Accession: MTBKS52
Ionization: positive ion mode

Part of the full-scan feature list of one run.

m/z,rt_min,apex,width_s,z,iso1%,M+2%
466.411,14.31,2.0e1,4,-,-,-
113.967,14.32,2.6e1,5,-,-,-
290.599,14.32,2.1e1,3,-,-,-
592.543,14.32,1.3e1,6,-,-,-
483.242,14.33,2.4e1,4,-,-,-
101.078,14.33,2.2e1,7,-,-,-
185.991,14.33,9.1e0,3,-,-,-
440.412,14.33,8.8e0,4,-,-,-
465.395,14.33,7.1e0,3,-,-,-
282.909,14.33,6.1e0,4,-,-,-
186.983,14.34,4.7e1,8,-,-,-
113.970,14.34,2.3e1,13,-,-,-
469.424,14.34,7.1e0,3,-,-,-
115.970,14.35,2.5e1,9,-,-,-
223.988,14.36,4.1e1,4,-,-,-
100.018,14.36,2.0e1,12,-,-,-
154.966,14.36,1.1e1,5,-,-,-
182.961,14.37,4.3e1,6,-,-,-
443.312,14.37,1.5e1,4,-,-,-
256.909,14.37,1.4e1,5,-,-,-
137.969,14.37,1.4e1,10,-,-,-
149.028,14.37,7.1e0,4,-,-,-
312.256,14.38,3.5e1,8,-,-,-
156.998,14.38,1.3e1,8,-,-,-
186.981,14.38,3.4e1,4,-,-,-
101.014,14.38,1.3e1,9,-,-,-
452.425,14.38,1.2e1,4,-,-,-
142.997,14.39,2.3e1,5,-,-,-
562.477,14.39,1.1e1,4,-,-,-
534.458,14.39,7.1e0,4,-,-,-
273.157,14.39,6.2e0,6,-,-,-
223.984,14.40,3.1e1,4,-,-,-
113.022,14.40,2.7e1,4,-,-,-
634.583,14.40,1.0e1,4,-,-,-
243.879,14.41,4.2e1,5,-,-,-
140.959,14.41,1.2e1,9,-,-,-
580.167,14.41,1.1e1,3,-,-,-
540.163,14.43,5.0e1,6,-,-,-
467.249,14.43,3.0e1,7,-,-,-
639.085,14.43,3.0e1,7,-,-,-
